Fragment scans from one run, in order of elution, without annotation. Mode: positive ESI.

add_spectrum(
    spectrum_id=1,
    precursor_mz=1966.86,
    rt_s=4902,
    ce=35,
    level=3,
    productMz=[1758.6655, 1825.6919, 1829.8489, 1833.7583, 1879.1587, 1881.4360, 1888.7693, 1903.2922, 1904.7190, 1910.8445, 1915.6082, 1921.1597, 1925.6377, 1929.5679, 1932.5164, 1933.3992, 1936.5818, 1938.3496, 1940.8022, 1942.1951, 1943.8879, 1946.8159, 1948.2322, 1950.7522, 1955.3318, 1958.2170, 1960.2468, 1961.7239],
    int=[6, 2, 3, 2, 10, 39, 2, 3, 10, 48, 5, 5, 4, 5, 15, 2, 4, 12, 24, 4, 8, 6, 24, 2, 14, 4, 4, 100]
)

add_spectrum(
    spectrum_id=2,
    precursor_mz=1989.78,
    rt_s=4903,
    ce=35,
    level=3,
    productMz=[1804.4993, 1807.6619, 1834.3835, 1853.0303, 1858.3298, 1871.0989, 1877.0771, 1894.1040, 1918.6848, 1921.3735, 1922.7712, 1925.0986, 1926.3364, 1932.3010, 1935.6150, 1940.4519, 1954.7146, 1957.7058, 1964.4741, 1965.5527, 1966.5574, 1972.2207, 1976.5859, 1980.2742, 1981.3538, 1984.0371, 1986.0305, 1987.8782],
    int=[12, 11, 4, 23, 23, 26, 5, 14, 5, 22, 25, 54, 28, 15, 13, 16, 7, 17, 8, 15, 51, 5, 6, 66, 17, 16, 100, 19]
)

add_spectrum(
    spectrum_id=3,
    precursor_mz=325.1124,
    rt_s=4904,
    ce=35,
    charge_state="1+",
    productMz=[134.9164, 144.8929, 162.9546, 184.2112, 212.1721, 213.2078, 221.2584, 223.0189, 225.1241, 235.0847, 239.1736, 242.9572, 245.2735, 247.0793, 251.1589, 253.0934, 257.8260, 258.8180, 268.1373, 269.1221, 271.0125, 278.8298, 281.2336, 288.8556, 302.1941, 307.2805],
    int=[1, 5, 7, 1, 3, 1, 2, 2, 3, 1, 2, 2, 2, 7, 1, 7, 2, 8, 100, 68, 13, 1, 2, 86, 2, 16]
)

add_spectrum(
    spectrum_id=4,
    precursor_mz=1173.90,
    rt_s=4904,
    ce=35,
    productMz=[458.2355, 626.4081, 636.3773, 694.4921, 749.5662, 751.9351, 880.3284, 946.8547, 957.0686, 960.1542, 979.1245, 1007.1208, 1013.1284, 1046.8702, 1124.3478, 1132.6722, 1148.6442, 1152.4745, 1155.5824, 1156.2883],
    int=[3, 4, 5, 7, 3, 5, 2, 1, 9, 17, 5, 5, 2, 8, 4, 4, 6, 11, 100, 2]
)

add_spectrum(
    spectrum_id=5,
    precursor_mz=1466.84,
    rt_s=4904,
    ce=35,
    productMz=[591.2263, 1254.6221],
    int=[100, 40]
)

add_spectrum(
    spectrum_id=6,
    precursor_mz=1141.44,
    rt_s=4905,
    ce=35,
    productMz=[572.3351, 573.4440, 660.1107, 749.3179, 767.9579, 867.7249, 912.0955, 927.4697, 945.3466, 974.8756, 990.7198, 1028.8955, 1070.9822, 1093.5615, 1096.5334, 1100.5405, 1111.2538, 1112.6609, 1113.5586, 1117.1686, 1119.4731, 1121.3480, 1122.9121, 1123.7278],
    int=[3, 1, 5, 6, 2, 4, 2, 3, 8, 5, 5, 1, 2, 11, 2, 2, 11, 5, 5, 17, 15, 1, 100, 12]
)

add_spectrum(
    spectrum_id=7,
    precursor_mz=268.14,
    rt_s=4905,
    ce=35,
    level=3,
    productMz=[63.3665, 120.0471, 184.1406, 212.1063, 252.1562, 253.4535],
    int=[1, 1, 5, 100, 2, 1]
)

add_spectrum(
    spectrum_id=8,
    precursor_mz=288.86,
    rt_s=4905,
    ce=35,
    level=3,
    productMz=[124.4033, 197.2639, 261.4718, 271.2947],
    int=[33, 87, 33, 100]
)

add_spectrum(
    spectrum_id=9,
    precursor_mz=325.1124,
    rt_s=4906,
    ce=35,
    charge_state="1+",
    productMz=[126.9153, 135.0021, 144.9520, 162.9921, 171.1035, 192.8384, 197.2013, 198.9636, 211.1272, 212.1153, 213.2730, 217.0564, 222.8089, 235.1918, 237.1567, 242.7838, 247.1166, 252.9774, 258.7500, 266.2026, 268.3319, 269.2473, 271.0032, 288.1621, 288.9778, 297.2836, 307.0274, 307.9348],
    int=[9, 2, 8, 10, 3, 3, 3, 3, 4, 8, 5, 5, 9, 2, 2, 4, 4, 10, 13, 2, 84, 100, 14, 34, 94, 3, 29, 3]
)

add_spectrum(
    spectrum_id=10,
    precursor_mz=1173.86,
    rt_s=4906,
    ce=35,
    productMz=[513.2545, 966.2461, 1028.6003, 1097.2861, 1152.8000, 1155.7435, 1160.9189],
    int=[7, 22, 32, 4, 10, 100, 19]
)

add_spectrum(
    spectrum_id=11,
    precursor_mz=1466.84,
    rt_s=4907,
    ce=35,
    productMz=[571.8566, 586.4755, 933.9132],
    int=[18, 100, 22]
)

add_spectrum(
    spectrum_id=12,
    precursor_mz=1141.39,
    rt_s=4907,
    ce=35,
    productMz=[521.2751, 599.5728, 974.2368, 1023.7557, 1111.3628, 1117.1639, 1119.5677, 1122.7637, 1126.2224],
    int=[7, 23, 8, 22, 22, 100, 60, 56, 86]
)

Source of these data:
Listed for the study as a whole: food metagenome, blank sample
Mass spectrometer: LTQ-FT (Thermo Fisher Scientific)
Sample: food: Honey; organism: food metagenome
Study: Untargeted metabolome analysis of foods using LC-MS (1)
